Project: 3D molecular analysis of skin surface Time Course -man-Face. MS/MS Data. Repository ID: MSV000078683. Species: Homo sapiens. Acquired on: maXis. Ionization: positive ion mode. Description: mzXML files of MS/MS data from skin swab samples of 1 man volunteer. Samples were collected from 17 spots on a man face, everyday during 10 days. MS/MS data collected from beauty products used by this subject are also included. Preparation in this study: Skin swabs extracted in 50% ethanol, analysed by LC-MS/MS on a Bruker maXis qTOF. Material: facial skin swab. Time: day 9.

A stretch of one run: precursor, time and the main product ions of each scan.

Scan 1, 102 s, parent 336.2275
m/z = 144.082 173.102 188.076 216.087 219.117 259.119 262.004 276.216 282.172 334.142
int = 88 79 100 92 98 77 75 81 92 73

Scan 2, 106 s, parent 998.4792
m/z = 292.904 588.007 706.961 751.545 788.949 797.429 839.078 893.974 921.986 943.995
int = 30 38 29 33 32 38 37 33 32 100

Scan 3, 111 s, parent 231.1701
m/z = 108.096 116.070 117.074 132.103 185.168 190.964 207.144 229.116 229.155 231.171
int = 20 56 22 20 28 21 20 33 100 70

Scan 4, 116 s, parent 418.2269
m/z = 180.060 188.071 219.140 252.081 298.138 327.092 335.187 336.832 349.050 416.201
int = 50 74 100 54 56 51 50 60 54 86

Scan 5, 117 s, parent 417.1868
m/z = 116.070 197.127 219.099 261.151 290.120 302.145 335.194 335.238 397.260 403.161
int = 78 73 73 91 93 87 100 82 71 98

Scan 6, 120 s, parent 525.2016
m/z = 173.088 272.162 299.883 385.144 450.715 489.982 507.494 522.066 522.817 525.208
int = 24 24 24 31 28 30 26 33 27 100

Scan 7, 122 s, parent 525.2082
m/z = 110.070 155.078 276.106 339.214 516.723 520.725 522.431 523.609 523.700 525.208
int = 31 29 36 29 45 36 43 38 31 100

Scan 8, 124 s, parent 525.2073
m/z = 167.095 193.107 223.049 231.138 469.917 499.006 514.910 522.849 522.949 525.204
int = 21 21 21 23 21 21 19 20 19 100

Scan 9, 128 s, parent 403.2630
m/z = 144.082 156.081 231.126 303.187 314.202 327.067 341.189 372.220 377.206 403.257
int = 56 54 48 46 53 46 55 68 65 100

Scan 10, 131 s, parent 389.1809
m/z = 132.073 207.132 251.266 288.175 301.160 328.051 341.664 347.182 351.031 361.959
int = 100 63 59 69 72 69 65 74 71 72

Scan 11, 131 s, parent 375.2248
m/z = 132.099 148.097 169.082 183.111 188.071 279.816 356.200 357.170 370.222 372.689
int = 83 75 72 92 70 83 84 69 80 100

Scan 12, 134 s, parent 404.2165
m/z = 110.077 290.161 293.821 316.776 341.039 359.155 395.204 401.224 401.441 402.690
int = 79 93 78 72 69 100 86 92 75 72

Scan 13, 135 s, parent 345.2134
m/z = 129.055 141.104 163.070 177.903 185.080 212.100 300.201 311.188 336.169 343.209
int = 50 59 53 56 100 54 53 50 56 63

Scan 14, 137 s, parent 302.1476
m/z = 105.051 113.128 137.062 164.065 171.110 205.087 231.157 263.220 284.114 287.136
int = 85 81 72 94 100 85 74 87 81 83

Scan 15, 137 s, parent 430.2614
m/z = 133.064 175.089 216.126 315.170 378.215 384.110 406.890 412.219 422.715 430.259
int = 68 61 63 56 61 57 66 58 61 100

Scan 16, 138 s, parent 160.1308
m/z = 98.058 106.994 117.035 119.062 122.058 125.988 140.049 141.095 141.958 160.133
int = 17 17 16 16 16 19 16 17 18 100

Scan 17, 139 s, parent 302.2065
m/z = 114.127 132.025 137.059 143.117 144.118 148.056 157.132 188.068 249.100 285.125
int = 46 40 57 100 42 41 65 43 47 57

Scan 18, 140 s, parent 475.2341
m/z = 110.071 184.115 229.118 333.178 345.068 402.474 405.198 461.987 469.003 473.243
int = 55 66 100 55 54 66 68 73 59 61

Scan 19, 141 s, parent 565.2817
m/z = 152.086 536.720 540.230 542.852 545.261 551.890 559.250 560.960 561.257 565.279
int = 48 58 63 54 56 51 53 49 51 100

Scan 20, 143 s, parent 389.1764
m/z = 132.110 142.104 172.126 225.123 245.086 272.159 277.162 354.009 371.232 389.181
int = 18 16 15 14 16 15 15 14 19 100

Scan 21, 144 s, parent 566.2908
m/z = 267.103 310.179 323.188 356.181 516.592 557.806 562.923 563.721 564.770 566.294
int = 19 21 21 19 22 22 29 24 20 100

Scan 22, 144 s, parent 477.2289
m/z = 132.105 185.069 195.179 231.175 261.145 306.126 315.162 450.749 468.477 477.224
int = 49 51 52 50 55 54 68 53 51 100

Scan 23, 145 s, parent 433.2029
m/z = 135.052 207.086 287.111 391.734 418.836 420.463 421.222 428.990 431.264 433.208
int = 27 29 28 29 31 26 32 30 45 100

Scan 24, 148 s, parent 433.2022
m/z = 126.019 188.986 305.162 343.126 382.201 402.690 426.418 431.195 431.228 433.206
int = 17 17 17 19 18 21 19 18 24 100

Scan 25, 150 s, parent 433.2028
m/z = 143.119 187.073 219.137 259.789 266.742 404.701 431.100 431.195 431.256 433.206
int = 11 9 16 10 10 10 10 10 11 100

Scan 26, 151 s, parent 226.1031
m/z = 141.957 166.956 170.044 182.221 191.179 206.097 207.198 209.113 209.157 217.071
int = 64 62 77 58 70 89 89 83 58 100

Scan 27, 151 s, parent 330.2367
m/z = 118.088 136.078 171.153 189.000 199.142 213.161 215.134 314.223 328.227 330.234
int = 42 69 66 45 41 80 58 49 100 77

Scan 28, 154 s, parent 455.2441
m/z = 190.079 274.172 304.009 345.852 408.731 435.765 444.236 446.050 447.244 450.229
int = 77 86 75 88 74 78 80 100 77 83

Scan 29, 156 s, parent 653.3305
m/z = 113.111 120.082 515.981 586.063 591.501 605.303 633.326 650.028 650.952 653.333
int = 26 31 31 27 37 31 27 36 26 100

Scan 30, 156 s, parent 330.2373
m/z = 171.149 183.031 199.147 201.130 231.168 273.905 310.102 312.219 328.141 330.236
int = 73 24 100 24 32 33 25 24 25 25

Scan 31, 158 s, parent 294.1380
m/z = 103.060 139.125 159.014 184.069 185.159 199.083 214.143 222.224 246.100 250.085
int = 55 57 62 62 54 68 64 51 51 100

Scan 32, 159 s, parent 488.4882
m/z = 195.081 267.152 276.133 416.891 454.908 459.082 477.254 480.264 482.998 484.499
int = 81 72 74 75 75 72 72 100 83 90

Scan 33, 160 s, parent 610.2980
m/z = 120.080 509.078 575.902 606.994 607.533 607.641 608.321 608.520 608.569 608.637
int = 66 76 76 71 78 76 100 91 87 76

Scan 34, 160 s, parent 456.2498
m/z = 133.082 155.075 199.093 447.510 453.242 453.510 453.775 454.272 454.526 456.253
int = 100 51 49 70 50 58 56 82 58 90

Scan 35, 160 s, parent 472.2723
m/z = 192.033 382.189 421.235 426.426 445.449 455.248 457.259 462.440 462.907 469.745
int = 24 29 25 32 31 100 31 27 28 26

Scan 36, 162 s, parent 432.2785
m/z = 120.081 133.086 178.121 209.989 390.482 415.260 416.256 417.261 422.234 432.279
int = 42 57 38 37 33 100 40 53 32 51

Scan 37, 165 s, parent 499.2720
m/z = 133.087 287.145 293.193 305.169 385.203 436.667 455.246 492.249 497.536 499.272
int = 28 21 20 28 20 23 20 23 20 100

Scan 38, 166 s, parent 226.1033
m/z = 96.936 113.020 133.102 141.092 152.103 163.075 189.109 195.084 201.155 226.102
int = 22 35 18 19 24 17 17 22 17 100

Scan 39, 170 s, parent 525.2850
m/z = 120.080 153.020 181.054 240.145 307.133 515.624 518.099 522.258 523.265 525.290
int = 12 8 9 10 9 9 10 16 14 100

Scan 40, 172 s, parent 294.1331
m/z = 150.080 155.071 155.103 158.122 194.121 217.135 221.137 235.138 251.071 294.136
int = 11 11 18 12 12 12 11 12 12 100

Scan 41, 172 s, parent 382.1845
m/z = 204.144 227.180 234.168 250.894 311.186 336.208 342.186 364.189 377.225 382.187
int = 31 34 30 28 52 31 30 29 38 100

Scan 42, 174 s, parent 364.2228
m/z = 120.078 207.112 220.153 241.111 247.141 248.159 317.088 318.205 347.179 362.189
int = 74 61 56 56 100 54 52 48 50 80

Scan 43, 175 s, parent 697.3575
m/z = 343.125 409.158 472.276 511.034 533.221 573.703 693.295 694.034 694.252 697.361
int = 17 16 18 21 17 16 16 24 24 100

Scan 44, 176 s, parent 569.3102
m/z = 473.735 500.243 528.178 555.463 560.300 566.292 566.593 567.292 567.787 569.315
int = 7 7 7 8 7 24 14 10 8 100

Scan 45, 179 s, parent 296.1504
m/z = 104.062 130.086 191.110 222.135 228.092 229.076 250.094 257.246 279.147 296.151
int = 30 26 23 23 26 22 25 28 25 100

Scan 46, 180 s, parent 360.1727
m/z = 133.088 187.092 199.185 241.136 245.183 250.160 303.045 313.155 327.935 360.174
int = 8 8 23 7 10 8 7 9 8 100

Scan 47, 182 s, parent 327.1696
m/z = 181.103 183.093 193.096 230.116 249.170 267.272 283.129 284.836 303.152 305.159
int = 72 56 68 58 54 100 55 63 93 96

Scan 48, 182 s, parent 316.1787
m/z = 115.088 136.002 177.115 219.127 241.133 261.131 290.341 296.073 298.190 305.164
int = 86 77 56 66 61 61 74 65 69 100

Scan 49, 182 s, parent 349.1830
m/z = 99.044 118.067 153.859 159.088 200.146 208.100 237.123 261.106 335.143 336.121
int = 74 63 63 66 66 59 61 62 100 59

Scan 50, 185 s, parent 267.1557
m/z = 117.072 129.091 189.112 204.138 228.183 228.905 235.095 265.103 265.140 267.155
int = 11 12 10 9 9 12 9 10 15 100

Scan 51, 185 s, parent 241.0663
m/z = 103.076 159.077 179.073 181.049 182.127 189.085 201.138 206.082 239.090 239.133
int = 45 52 39 100 42 37 37 32 40 34

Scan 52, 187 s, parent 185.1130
m/z = 94.948 107.087 112.851 124.118 136.039 141.954 144.003 167.005 183.104 185.113
int = 20 20 18 18 18 19 23 18 20 100

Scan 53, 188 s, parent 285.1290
m/z = 103.072 121.081 170.064 177.129 207.218 212.088 248.112 268.155 283.182 285.131
int = 7 6 8 8 7 8 7 9 8 100

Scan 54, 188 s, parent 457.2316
m/z = 232.120 305.163 335.260 341.679 372.193 426.223 434.210 446.742 451.253 457.233
int = 10 10 9 10 10 10 10 14 9 100

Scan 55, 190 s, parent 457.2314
m/z = 111.084 123.043 239.153 252.119 274.146 279.128 350.200 377.171 455.232 457.236
int = 15 14 20 13 14 15 14 14 17 100

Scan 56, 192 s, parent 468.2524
m/z = 120.076 133.088 151.040 233.076 296.162 316.708 391.970 420.190 446.181 468.253
int = 63 100 58 55 56 67 76 55 69 82

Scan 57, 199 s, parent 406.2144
m/z = 144.070 175.100 177.107 188.115 232.131 383.700 403.197 404.205 404.704 406.215
int = 6 5 6 8 6 6 8 13 18 100

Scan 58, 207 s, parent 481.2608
m/z = 173.133 218.119 340.174 397.189 437.239 459.235 464.879 465.914 478.830 479.233
int = 62 60 58 66 70 100 58 65 60 57

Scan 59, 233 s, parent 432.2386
m/z = 124.020 171.057 173.141 197.099 260.130 273.085 293.212 381.194 414.230 432.238
int = 20 25 19 22 20 21 19 20 62 100

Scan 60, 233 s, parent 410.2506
m/z = 142.116 177.139 267.184 268.155 299.107 349.158 363.969 408.209 408.309 410.248
int = 17 17 21 19 19 19 26 25 17 100

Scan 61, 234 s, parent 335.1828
m/z = 167.066 191.116 209.088 209.154 256.085 274.179 285.152 294.121 297.108 318.894
int = 96 78 88 100 92 96 94 94 90 88

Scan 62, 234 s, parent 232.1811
m/z = 105.846 144.989 166.923 187.125 189.049 190.929 207.938 230.130 230.161 232.177
int = 78 89 74 87 94 74 89 100 85 76

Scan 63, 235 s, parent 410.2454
m/z = 265.071 265.152 271.703 299.060 299.112 320.200 348.236 390.793 408.279 410.251
int = 43 46 43 41 46 50 41 56 71 100

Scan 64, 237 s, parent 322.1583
m/z = 107.085 143.114 173.086 211.101 221.110 249.232 278.257 298.070 320.200 322.156
int = 100 62 49 95 62 46 57 74 48 64

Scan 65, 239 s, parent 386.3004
m/z = 103.955 160.136 199.181 201.192 227.173 229.182 281.076 346.893 361.066 384.213
int = 27 100 81 33 72 28 28 28 30 28

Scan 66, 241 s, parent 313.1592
m/z = 91.000 128.074 191.956 217.934 227.113 261.129 293.185 293.217 294.199 298.733
int = 48 49 58 48 52 49 66 100 61 61

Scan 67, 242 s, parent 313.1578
m/z = 127.069 132.992 147.007 159.077 169.981 200.078 207.970 293.214 303.728 311.267
int = 86 88 80 100 78 78 76 88 88 90

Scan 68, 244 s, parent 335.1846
m/z = 103.965 133.061 172.108 210.873 221.119 263.198 267.149 299.194 325.216 333.174
int = 76 100 88 92 86 84 78 86 84 94

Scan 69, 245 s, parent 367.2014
m/z = 169.048 171.088 229.140 249.163 264.941 298.276 347.170 365.130 365.194 367.202
int = 36 57 39 41 40 40 46 81 58 100

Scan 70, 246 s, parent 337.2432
m/z = 107.068 115.101 171.977 195.062 203.062 235.168 279.257 335.179 335.226 337.243
int = 16 18 15 15 17 27 19 17 21 100

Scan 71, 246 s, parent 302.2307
m/z = 110.069 129.098 130.052 189.056 197.177 209.188 213.069 245.150 259.125 302.230
int = 28 26 25 25 23 30 37 44 24 100

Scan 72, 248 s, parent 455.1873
m/z = 119.088 216.081 332.053 413.155 436.239 452.317 452.332 453.208 453.248 455.188
int = 9 9 12 11 9 9 14 11 14 100

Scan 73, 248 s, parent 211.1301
m/z = 88.064 95.081 119.088 125.983 211.128
int = 53 43 48 57 100

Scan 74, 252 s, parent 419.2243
m/z = 111.082 125.104 213.116 245.136 259.154 291.196 347.160 363.175 400.122 401.217
int = 34 42 34 34 34 52 37 43 42 100

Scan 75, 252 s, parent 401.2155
m/z = 140.070 173.091 179.121 204.079 237.098 263.107 300.200 355.269 387.229 399.186
int = 100 89 95 87 82 84 89 85 95 87

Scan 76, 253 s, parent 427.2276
m/z = 106.066 146.874 189.123 291.801 306.050 386.141 413.210 424.255 425.253 427.232
int = 22 24 22 25 23 23 36 23 30 100

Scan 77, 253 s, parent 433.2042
m/z = 139.057 141.007 222.100 227.126 293.227 413.218 414.229 417.246 430.451 433.205
int = 44 37 41 35 50 56 41 35 46 100

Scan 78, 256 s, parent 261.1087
m/z = 121.103 189.893 191.981 224.133 231.087 236.008 244.140 251.159 259.171 261.109
int = 12 12 9 15 11 9 12 12 14 100

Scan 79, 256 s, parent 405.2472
m/z = 95.085 120.084 203.096 217.139 245.140 279.221 367.180 387.239 388.243 403.225
int = 35 47 46 39 52 39 42 100 55 56

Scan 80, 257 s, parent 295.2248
m/z = 108.055 113.092 121.103 122.104 135.119 151.108 158.964 172.113 261.116 277.218
int = 55 51 47 57 66 58 46 47 48 100

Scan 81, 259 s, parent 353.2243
m/z = 169.111 183.020 257.198 286.195 294.302 309.073 314.008 332.663 343.749 351.214
int = 49 44 47 46 49 46 57 47 54 100

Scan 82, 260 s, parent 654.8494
m/z = 196.120 205.132 270.909 281.170 282.128 337.921 338.925 339.917 344.226 355.119
int = 15 16 15 18 16 82 25 100 16 15

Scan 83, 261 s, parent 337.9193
m/z = 188.065 193.121 227.126 233.113 270.978 294.244 300.176 335.180 335.216 337.920
int = 93 75 68 84 84 67 72 100 68 98

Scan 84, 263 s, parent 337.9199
m/z = 107.085 171.117 219.176 260.049 318.216 319.196 320.269 323.195 335.194 337.923
int = 19 18 19 20 19 21 30 20 29 100

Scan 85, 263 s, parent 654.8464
m/z = 152.040 207.058 225.085 246.200 337.924 338.921 339.919 340.919 355.930 653.204
int = 14 23 14 18 100 20 73 17 14 15

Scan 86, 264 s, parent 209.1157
m/z = 121.101 139.132 149.058 149.140 171.125 191.069 193.168 207.141 207.170 209.115
int = 40 58 52 56 63 41 44 52 53 100

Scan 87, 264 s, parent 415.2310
m/z = 93.070 161.051 171.096 189.115 201.098 213.069 227.126 347.208 413.234 415.232
int = 17 15 21 17 16 15 31 15 23 100

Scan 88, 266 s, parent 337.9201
m/z = 176.047 265.810 266.115 271.171 273.089 277.129 279.217 313.694 335.234 337.923
int = 42 42 37 36 53 36 36 37 39 100

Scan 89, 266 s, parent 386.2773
m/z = 94.067 131.060 151.111 166.059 182.092 189.244 281.150 361.660 365.219 386.281
int = 24 19 17 17 21 19 19 20 18 100

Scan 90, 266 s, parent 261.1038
m/z = 142.966 143.185 188.079 197.172 203.110 259.124 261.104
int = 17 14 26 2 12 18 100

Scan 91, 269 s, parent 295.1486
m/z = 107.134 109.102 177.086 181.137 237.217 244.784 277.214 293.133 293.170 293.224
int = 100 73 60 62 49 73 83 59 54 67

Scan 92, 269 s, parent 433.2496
m/z = 140.007 226.954 245.145 293.227 309.191 311.226 312.233 323.197 391.222 415.225
int = 46 39 45 38 43 56 42 41 39 100

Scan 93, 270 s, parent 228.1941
m/z = 100.935 107.083 109.102 116.973 147.115 157.964 175.151 198.137 204.987 206.942
int = 64 76 61 63 70 55 59 58 55 100

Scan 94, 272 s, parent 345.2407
m/z = 111.082 131.062 214.128 217.825 250.182 282.804 292.192 325.324 328.202 343.203
int = 69 100 71 91 85 69 75 96 71 71

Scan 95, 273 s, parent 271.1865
m/z = 97.009 121.083 125.091 139.955 157.972 168.177 222.141 230.220 242.991 271.188
int = 12 12 13 13 15 12 13 12 11 100

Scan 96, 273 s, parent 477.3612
m/z = 141.862 242.145 245.140 250.180 252.201 303.153 427.664 439.275 461.418 461.555
int = 10 11 10 100 9 10 10 10 10 13

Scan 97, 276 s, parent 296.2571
m/z = 147.115 172.882 173.094 206.957 239.236 245.117 257.251 271.115 278.247 294.179
int = 41 37 39 52 38 39 100 49 50 52

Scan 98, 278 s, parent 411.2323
m/z = 110.073 220.108 253.074 259.110 291.111 328.346 338.771 391.262 398.920 409.259
int = 100 78 73 68 77 82 77 80 65 68

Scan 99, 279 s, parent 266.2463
m/z = 97.070 136.074 138.099 161.127 187.038 223.201 229.122 234.222 237.239 266.248
int = 12 12 10 11 13 11 13 11 11 100

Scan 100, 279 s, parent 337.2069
m/z = 183.096 187.984 192.179 217.100 224.112 233.213 297.163 312.212 335.132 337.210
int = 18 21 24 29 18 18 19 23 17 100
